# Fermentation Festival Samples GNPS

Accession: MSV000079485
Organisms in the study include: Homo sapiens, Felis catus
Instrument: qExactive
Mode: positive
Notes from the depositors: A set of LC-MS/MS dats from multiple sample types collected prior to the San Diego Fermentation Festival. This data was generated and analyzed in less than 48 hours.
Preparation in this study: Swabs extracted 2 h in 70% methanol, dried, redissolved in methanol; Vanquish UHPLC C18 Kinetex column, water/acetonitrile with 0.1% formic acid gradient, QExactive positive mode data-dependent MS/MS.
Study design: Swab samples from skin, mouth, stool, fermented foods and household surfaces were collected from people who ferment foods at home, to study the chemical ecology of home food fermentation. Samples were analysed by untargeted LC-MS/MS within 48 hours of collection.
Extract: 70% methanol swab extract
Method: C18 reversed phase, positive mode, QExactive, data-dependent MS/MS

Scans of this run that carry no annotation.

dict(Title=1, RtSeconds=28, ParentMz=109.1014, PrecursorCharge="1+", mz=[109.1014,107.0856,107.0493,106.8507], relInt=[999,50,25,10])

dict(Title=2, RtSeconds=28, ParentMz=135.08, mz=[107.0858,135.0803,107.0494,105.0702,119.0857,109.0651,117.0703], relInt=[999,234,153,109,98,36,33])

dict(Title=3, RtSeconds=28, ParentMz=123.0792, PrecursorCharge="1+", mz=[123.0801,105.0338,108.0571,105.0704,121.1013], relInt=[999,638,107,51,47])

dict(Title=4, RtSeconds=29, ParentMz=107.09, mz=[105.0702,105.0448,103.0545], relInt=[999,201,40])

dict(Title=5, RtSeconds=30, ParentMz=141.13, mz=[123.1168,141.1273,123.0808,123.0438], relInt=[999,556,356,63])

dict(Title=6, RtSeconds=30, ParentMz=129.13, mz=[111.0806,101.0600,111.1170,111.0445], relInt=[999,183,166,127])

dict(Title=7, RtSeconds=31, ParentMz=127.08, mz=[109.1014,109.0651,109.0283], relInt=[999,265,45])

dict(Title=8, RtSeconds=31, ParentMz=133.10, mz=[105.0701,133.1011,115.0543,131.0857,103.0541], relInt=[999,778,53,53,39])

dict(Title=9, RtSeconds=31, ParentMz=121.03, mz=[105.0702,103.0546,121.0285,119.0855,105.0448], relInt=[999,403,402,170,112])

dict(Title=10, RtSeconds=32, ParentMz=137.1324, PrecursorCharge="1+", mz=[113.9638,131.9741,109.0648,111.9686,119.0495,137.1324,130.9661,116.9722,115.9701,109.1015,118.9603,128.9510,122.0365,129.9791,131.9656,111.9614,114.9641,114.9564], relInt=[999,216,205,167,111,109,65,62,61,34,34,33,29,28,27,26,24,21])

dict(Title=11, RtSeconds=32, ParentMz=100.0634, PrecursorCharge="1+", mz=[100.0760,100.1124,100.5102], relInt=[999,255,12])

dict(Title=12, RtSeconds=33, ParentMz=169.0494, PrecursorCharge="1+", mz=[141.0545,169.0494,109.0287,126.0312,154.0260,111.0077,123.0806,111.0443,107.0858,151.0753,109.0650,125.0597,133.0648], relInt=[999,788,300,180,65,59,55,46,46,39,37,33,24])

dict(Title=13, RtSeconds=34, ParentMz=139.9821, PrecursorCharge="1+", mz=[116.9662,139.9820,111.9686], relInt=[999,968,100])

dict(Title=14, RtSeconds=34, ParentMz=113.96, mz=[113.9639,108.9583], relInt=[999,17])

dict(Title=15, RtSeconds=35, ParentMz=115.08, mz=[105.0833], relInt=[999])

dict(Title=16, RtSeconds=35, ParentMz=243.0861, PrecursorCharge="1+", mz=[155.0702,181.0494,140.0467,193.0494,207.0650,165.0544,195.0652,215.0589,137.0595,225.0757,123.0442,179.0701,133.0283,109.0650,180.0413,139.9820,197.0805,197.0473,224.9864,149.0955,123.0805,243.0863], relInt=[999,755,712,386,323,274,227,161,161,152,146,138,132,113,103,96,91,67,65,65,61,61])

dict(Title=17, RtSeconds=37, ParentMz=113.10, mz=[113.0963,111.0386,102.0336], relInt=[999,7,6])

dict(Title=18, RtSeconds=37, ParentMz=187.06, mz=[155.0338,127.0390,123.0805,141.0545,151.0752,141.0909,187.0605,109.0286,169.0855,169.0493,105.0699,127.0753,119.9754,112.0155,116.9517,118.9672], relInt=[999,392,211,179,93,56,55,46,45,39,32,28,28,23,23,21])

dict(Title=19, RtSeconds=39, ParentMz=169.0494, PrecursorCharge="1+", mz=[141.0545,169.0494,109.0287,126.0311,154.0258,123.0805,111.0079,111.0441,109.0651,107.0855,151.0752,125.0599], relInt=[999,778,302,186,76,60,47,39,36,33,32,29])

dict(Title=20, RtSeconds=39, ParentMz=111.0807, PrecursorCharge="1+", mz=[111.0807,109.1519], relInt=[999,12])

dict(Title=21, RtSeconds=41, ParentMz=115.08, mz=[115.0756,115.0948,114.9715,115.0395,115.0546,115.1234], relInt=[999,264,210,20,19,18])

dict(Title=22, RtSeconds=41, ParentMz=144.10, mz=[112.0759,144.1016,116.9721,102.9704,118.9635,117.9800,114.9566,115.9638,113.9637,126.0994,125.9863], relInt=[999,755,266,144,111,81,67,65,38,33,24])

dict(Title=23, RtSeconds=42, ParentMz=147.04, mz=[147.0439,119.0492,119.0856,124.0148,128.9508,123.9646,129.0699,105.0700,139.9822,104.0126], relInt=[999,675,91,70,55,36,28,28,14,14])

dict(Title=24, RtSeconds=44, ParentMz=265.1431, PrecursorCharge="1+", mz=[175.0753,265.1412,135.0804,203.1064,175.1113,187.1116,201.1269,165.0911,159.0805,159.1166,105.0700,119.0857,161.0959,147.0803,247.1322,217.1221,229.1221,211.1115,173.0958,189.1275,193.0860,145.1011], relInt=[999,868,739,639,635,630,556,541,517,501,484,469,455,445,412,378,366,352,347,314,309,303])

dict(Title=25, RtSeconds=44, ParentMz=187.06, mz=[155.0337,127.0390,123.0806,141.0545,151.0753,187.0604,109.0286,141.0908,169.0493,169.0858,112.0155,105.0703], relInt=[999,425,237,190,89,51,50,45,40,37,31,24])

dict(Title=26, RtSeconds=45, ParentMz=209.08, mz=[209.0783,123.0805,149.0960,109.0650,177.0541,151.1114,203.9377,151.0749,191.1060,194.0563,149.0594,121.1011,151.0390,121.0649,163.1116,135.0804,131.0855,125.0596,181.0491,133.1007,107.0858,178.0620], relInt=[999,185,178,161,157,151,118,115,114,112,109,107,97,96,84,83,82,78,76,75,75,72])

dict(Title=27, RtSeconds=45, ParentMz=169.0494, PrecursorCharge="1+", mz=[141.0545,169.0494,109.0287,126.0312,154.0258,123.0804,111.0078,111.0441,107.0858,109.0650,151.0755], relInt=[999,754,279,166,68,58,47,41,32,29,25])

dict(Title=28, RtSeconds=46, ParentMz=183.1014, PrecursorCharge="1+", mz=[165.0908,125.0598,183.1014,123.0805,137.0960,113.9639,155.1065,147.0802,119.0857,109.1015,127.0754,123.0442,141.0909,141.9585,133.0280,155.0705,159.9687,101.0601,109.0648,105.0702,113.0600,131.9742], relInt=[999,905,702,601,584,372,310,270,180,149,146,126,106,103,74,58,56,49,47,43,42,40])

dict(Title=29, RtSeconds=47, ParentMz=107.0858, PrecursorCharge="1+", mz=[107.0858,105.0701,105.0449], relInt=[999,563,27])

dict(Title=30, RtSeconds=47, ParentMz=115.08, mz=[115.0756,115.0947,114.9711,115.0391,115.1232], relInt=[999,206,196,19,19])

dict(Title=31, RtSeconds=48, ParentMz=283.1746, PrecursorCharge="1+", mz=[133.0859,265.1405,177.1121,225.1091,265.0173], relInt=[999,585,103,56,50])

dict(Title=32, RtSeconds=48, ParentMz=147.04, mz=[147.0439,119.0493,119.0857,124.0151,105.0703,101.0236,128.9509,123.9644,129.0696], relInt=[999,790,110,81,31,30,30,26,23])

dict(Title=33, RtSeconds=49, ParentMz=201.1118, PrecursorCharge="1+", mz=[183.1015,165.0910,155.1065,137.0960,123.0806,127.0754,141.0907,201.1100,125.0599,119.0859,109.1012,195.9433,147.0800,169.0130,155.9749,177.9561,183.1373,114.0551,109.0651,169.0496,105.0703,111.0807], relInt=[999,597,584,408,331,299,240,232,221,189,133,110,108,102,81,77,72,66,37,31,31,30])

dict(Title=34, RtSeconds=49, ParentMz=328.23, mz=[133.0859,283.1742,177.1120,195.1220,239.1470,108.9773,110.9824], relInt=[999,330,283,55,41,37,35])

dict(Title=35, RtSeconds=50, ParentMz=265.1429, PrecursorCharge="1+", mz=[175.0753,135.0804,187.1115,175.1115,201.1271,265.1417,203.1065,119.0856,161.0958,159.1165,159.0802,165.0907,247.1323,105.0701,229.1220,211.1111,147.0802,173.0960,173.1324,121.0649,145.1010,217.1220], relInt=[999,737,571,547,497,491,451,440,424,421,405,388,344,344,325,303,301,279,276,276,265,252])

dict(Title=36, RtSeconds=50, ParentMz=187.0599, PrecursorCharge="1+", mz=[155.0338,127.0390,141.0545,123.0806,187.0600,109.0286,169.0496,151.0753,112.0159], relInt=[999,405,175,103,48,46,36,35,33])

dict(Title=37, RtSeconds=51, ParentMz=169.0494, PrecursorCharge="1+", mz=[141.0545,169.0494,109.0287,126.0313,154.0259,111.0079,109.0652,111.0443,123.0806,151.0751,107.0858], relInt=[999,773,315,172,73,53,40,39,32,23,21])

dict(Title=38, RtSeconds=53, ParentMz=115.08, mz=[100.7832], relInt=[999])

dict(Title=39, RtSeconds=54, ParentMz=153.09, mz=[125.0598,111.0443,107.0858,153.0908,135.1168,135.0805,111.0806,109.1014,110.0366,125.0957,109.0652,121.0287,107.0495,117.0702,147.9570,109.0288,141.9699,111.9689,113.9642,105.0703,135.0437], relInt=[999,890,402,401,270,232,224,173,105,96,87,87,55,45,23,22,21,21,20,20,20])

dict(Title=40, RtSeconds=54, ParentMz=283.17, mz=[265.1406,133.0859,225.1102,265.0169,177.1119,265.1060], relInt=[999,447,214,204,94,88])

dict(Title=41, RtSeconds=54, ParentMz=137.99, mz=[114.9711,137.9868], relInt=[999,659])

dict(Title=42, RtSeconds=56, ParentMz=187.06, mz=[155.0338,127.0390,141.0545,123.0806,109.0287,187.0600,169.0495,112.0157,151.0752], relInt=[999,406,180,83,52,50,41,29,27])

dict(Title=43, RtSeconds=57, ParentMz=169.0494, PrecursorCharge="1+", mz=[141.0545,169.0494,109.0287,126.0312,111.0079,154.0261,111.0441,125.0597], relInt=[999,722,275,165,55,54,32,24])

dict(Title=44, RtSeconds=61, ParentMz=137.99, mz=[114.9711,137.9868,110.0718], relInt=[999,665,44])

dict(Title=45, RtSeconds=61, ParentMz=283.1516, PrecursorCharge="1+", mz=[283.1509,265.1409,225.1093,109.0651,205.1220], relInt=[999,134,15,6,5])

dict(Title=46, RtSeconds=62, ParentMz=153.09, mz=[125.0597,111.0443,107.0858,153.0908,135.0805,135.1167,111.0807,109.1015,110.0365,125.0962,121.0284,109.0650,107.0495,135.0446,111.9685,105.0700], relInt=[999,940,459,374,246,235,175,171,118,112,105,100,49,23,22,21])

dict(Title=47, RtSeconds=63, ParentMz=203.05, mz=[203.0520,138.9859,185.0486,167.1060,175.0632,111.0806,105.0701,121.1011,123.0800,139.1120,175.0766,130.9669,193.0646,119.0859], relInt=[999,58,50,46,45,44,42,39,39,35,34,32,28,28])

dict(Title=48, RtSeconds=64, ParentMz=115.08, mz=[112.9691], relInt=[999])

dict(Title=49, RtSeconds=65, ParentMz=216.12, mz=[181.0858,192.9481,199.0963,163.0748,139.0753,135.0804,198.1485,153.0912,133.0076], relInt=[999,206,193,116,72,64,49,32,31])

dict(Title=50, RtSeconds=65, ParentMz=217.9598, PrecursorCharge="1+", mz=[194.9434,183.1015,217.9593,176.9325,212.9540,165.0909,155.1067,123.0806], relInt=[999,267,221,93,73,71,40,22])

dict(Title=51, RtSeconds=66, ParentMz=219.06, mz=[195.9430,184.1048,194.9442,201.0022,203.1426,191.0593,219.0629,166.0938,172.9419,177.9327,213.9529,190.9534,189.0438,159.0802,119.0854,154.9319,195.9077,206.8003,145.0999,210.9380], relInt=[999,301,253,160,137,68,67,61,60,55,52,47,38,38,37,34,34,32,32,30])

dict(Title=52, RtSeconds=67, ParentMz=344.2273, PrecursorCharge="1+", mz=[133.0859,177.1116,182.0524,181.0493,177.9438,155.0710,102.1378,227.8373,242.7225], relInt=[999,190,178,140,29,26,26,23,23])

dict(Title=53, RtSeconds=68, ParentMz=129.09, mz=[111.0807,129.0910,101.0602,111.1170,112.1124], relInt=[999,612,185,104,62])

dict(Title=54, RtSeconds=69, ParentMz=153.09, mz=[125.0598,111.0443,107.0858,153.0909,135.0805,135.1168,111.0806,109.1015,125.0961,110.0363,121.0286,109.0651,117.0704,107.0494], relInt=[999,957,440,386,323,263,180,176,137,101,90,77,48,46])

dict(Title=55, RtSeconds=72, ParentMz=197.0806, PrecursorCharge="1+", mz=[151.0389,179.0701,125.0598,197.0804,151.0747,179.1052,110.0365,137.0957,137.0597], relInt=[999,438,294,136,50,42,23,23,21])

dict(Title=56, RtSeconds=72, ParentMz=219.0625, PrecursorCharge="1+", mz=[195.9431,184.1046,219.0646,194.9440,191.0594,177.9327,201.0027,203.1434,172.9424,190.9522,119.0860,213.9533,116.9662,104.0931], relInt=[999,226,226,213,63,61,60,55,51,50,35,34,27,24])

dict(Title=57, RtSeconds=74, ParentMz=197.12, mz=[151.0389,179.0701,125.0598,179.1054,151.0746,137.0960,137.0595,161.0955,109.1011,133.1009,151.1115,182.0567,110.0362,119.0858,149.0597], relInt=[999,438,293,67,52,40,34,31,27,26,26,25,23,21,20])

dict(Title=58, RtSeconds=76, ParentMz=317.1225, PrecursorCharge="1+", mz=[194.0572,197.0808,209.0806,263.0914,167.0703,182.0572,251.0908,235.0958,185.0806,221.0813,170.0572,178.0628,192.0780,181.0859,219.1011,227.0908,191.0701,195.0649,203.0704,166.0631,261.0424,220.0723], relInt=[999,794,524,299,267,244,183,172,158,143,123,123,115,63,62,61,44,37,37,36,35,33])

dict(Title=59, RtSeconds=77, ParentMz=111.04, mz=[111.0807,111.0445], relInt=[999,236])

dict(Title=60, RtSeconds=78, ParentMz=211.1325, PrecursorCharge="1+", mz=[169.1221,135.0804,109.0651,211.1308,200.9183,153.0911,133.1011,151.1119,193.1219,175.1117,149.0599,107.0859,193.0849,109.1016,123.0807,125.0596,105.0339,190.9336,111.0807,105.0703,182.9085,165.1276], relInt=[999,784,633,512,494,386,336,303,228,208,197,169,146,144,140,130,125,117,109,100,85,68])

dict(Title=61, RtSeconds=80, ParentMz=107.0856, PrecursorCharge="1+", mz=[107.0858,105.0703,105.0452], relInt=[999,449,18])

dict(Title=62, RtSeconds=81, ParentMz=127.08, mz=[109.1014,109.0651,116.9660,109.0291], relInt=[999,854,282,29])

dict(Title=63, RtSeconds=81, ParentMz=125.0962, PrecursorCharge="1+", mz=[125.0962,107.0859,105.0702,111.0446,109.0654,110.0368,107.0491], relInt=[999,651,90,39,26,22,15])
